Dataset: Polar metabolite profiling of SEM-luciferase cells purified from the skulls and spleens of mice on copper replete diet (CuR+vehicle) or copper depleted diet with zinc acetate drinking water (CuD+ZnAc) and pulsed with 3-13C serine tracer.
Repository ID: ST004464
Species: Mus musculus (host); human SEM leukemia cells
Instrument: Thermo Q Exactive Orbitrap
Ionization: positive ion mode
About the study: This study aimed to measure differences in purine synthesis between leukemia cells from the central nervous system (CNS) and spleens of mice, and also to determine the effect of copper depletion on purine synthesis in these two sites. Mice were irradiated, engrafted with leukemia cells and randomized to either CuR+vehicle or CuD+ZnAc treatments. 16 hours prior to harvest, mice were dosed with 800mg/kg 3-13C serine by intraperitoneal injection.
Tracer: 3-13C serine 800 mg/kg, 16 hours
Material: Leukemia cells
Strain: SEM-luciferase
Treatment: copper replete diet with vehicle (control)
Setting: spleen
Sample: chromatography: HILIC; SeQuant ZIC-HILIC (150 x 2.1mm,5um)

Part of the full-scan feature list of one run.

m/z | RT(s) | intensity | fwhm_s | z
128.143 | 356 | 3.4e5 | 15 | -
500.972 | 356 | 2.9e5 | 28 | -
500.341 | 356 | 1.2e5 | 10 | -
359.237 | 356 | 8.7e4 | 7 | -
846.412 | 356 | 7.7e4 | 8 | -
121.081 | 357 | 5.4e5 | 25 | -
118.122 | 357 | 3.3e5 | 18 | -
496.909 | 357 | 1.2e5 | 24 | -
166.054 | 357 | 9.4e4 | 13 | -
493.284 | 357 | 9.0e4 | 31 | -
571.427 | 357 | 7.8e4 | 27 | -
145.985 | 357 | 7.7e4 | 17 | -
183.061 | 358 | 4.3e5 | 32 | -
116.067 | 358 | 3.9e5 | 7 | -
117.067 | 358 | 3.1e5 | 24 | -
124.024 | 358 | 1.5e5 | 28 | -
219.016 | 358 | 1.4e5 | 15 | -
150.091 | 358 | 9.0e4 | 9 | -
501.974 | 359 | 1.3e5 | 9 | -
261.061 | 359 | 9.2e4 | 10 | -
459.949 | 360 | 8.1e5 | 31 | 1
228.083 | 360 | 4.1e5 | 14 | -
436.906 | 360 | 1.5e5 | 66 | -
477.956 | 360 | 1.2e5 | 43 | -
131.085 | 360 | 1.2e5 | 25 | -
129.104 | 360 | 1.1e5 | 8 | -
126.127 | 360 | 1.0e5 | 17 | -
86.060 | 360 | 8.7e4 | 6 | -
206.075 | 361 | 4.4e5 | 31 | -
224.085 | 361 | 1.1e5 | 27 | -
142.034 | 361 | 7.2e4 | 13 | -
75.075 | 363 | 5.2e5 | 25 | -
116.066 | 363 | 4.8e5 | 24 | -
189.086 | 363 | 3.3e5 | 14 | -
273.064 | 363 | 2.7e5 | 8 | -
168.011 | 363 | 2.5e5 | 7 | -
348.978 | 363 | 2.2e5 | 3 | -
201.159 | 363 | 1.2e5 | 7 | -
212.116 | 363 | 9.9e4 | 10 | -
142.086 | 363 | 9.3e4 | 49 | -
836.886 | 364 | 7.4e5 | 20 | 1
202.070 | 364 | 7.2e5 | 17 | -
786.133 | 364 | 6.4e5 | 14 | 1
257.071 | 364 | 6.3e5 | 12 | -
182.047 | 364 | 5.3e5 | 13 | -
258.101 | 364 | 2.7e5 | 12 | -
176.127 | 364 | 2.5e5 | 16 | -
275.079 | 364 | 2.4e5 | 18 | -
157.060 | 364 | 2.3e5 | 14 | -
347.042 | 364 | 1.9e5 | 12 | -
559.965 | 364 | 1.7e5 | 10 | -
388.968 | 364 | 1.6e5 | 10 | -
159.076 | 364 | 1.6e5 | 15 | -
176.037 | 364 | 1.6e5 | 9 | -
270.137 | 364 | 1.5e5 | 10 | -
424.086 | 364 | 1.4e5 | 7 | -
281.104 | 364 | 1.4e5 | 8 | -
280.081 | 364 | 1.3e5 | 5 | -
439.076 | 364 | 1.3e5 | 6 | -
172.060 | 364 | 1.1e5 | 10 | -
245.188 | 364 | 8.7e4 | 8 | -
171.076 | 364 | 8.1e4 | 14 | -
97.076 | 364 | 7.8e4 | 10 | -
542.925 | 365 | 6.4e5 | 10 | -
217.115 | 365 | 2.8e5 | 14 | -
116.076 | 365 | 2.3e5 | 23 | -
203.102 | 365 | 1.9e5 | 15 | -
304.139 | 365 | 1.5e5 | 9 | -
184.060 | 365 | 1.4e5 | 13 | -
433.306 | 365 | 1.1e5 | 38 | -
127.050 | 365 | 8.2e4 | 9 | -
155.010 | 366 | 3.3e5 | 13 | -
462.066 | 366 | 2.9e5 | 14 | -
244.088 | 366 | 2.2e5 | 15 | -
116.077 | 366 | 1.3e5 | 18 | -
117.077 | 366 | 9.6e4 | 15 | -
122.088 | 366 | 9.3e4 | 6 | -
538.974 | 367 | 6.8e5 | 14 | -
539.965 | 367 | 3.7e5 | 14 | -
206.100 | 367 | 3.6e5 | 14 | -
141.065 | 367 | 2.0e5 | 24 | -
311.026 | 367 | 1.6e5 | 14 | -
852.860 | 367 | 1.5e5 | 10 | -
784.927 | 367 | 1.4e5 | 9 | -
401.049 | 367 | 1.4e5 | 13 | -
121.068 | 367 | 1.3e5 | 17 | -
386.143 | 367 | 1.1e5 | 39 | -
309.215 | 367 | 8.5e4 | 16 | -
230.182 | 368 | 7.9e5 | 20 | 1
327.018 | 368 | 2.2e5 | 14 | -
404.097 | 368 | 1.9e5 | 15 | -
350.961 | 368 | 1.5e5 | 10 | -
168.157 | 368 | 1.5e5 | 85 | -
168.065 | 368 | 1.4e5 | 18 | -
680.996 | 368 | 1.4e5 | 10 | -
380.136 | 368 | 1.4e5 | 9 | -
310.164 | 368 | 1.3e5 | 10 | -
221.089 | 368 | 1.2e5 | 5 | -
244.075 | 368 | 1.1e5 | 6 | -
390.101 | 368 | 1.1e5 | 8 | -
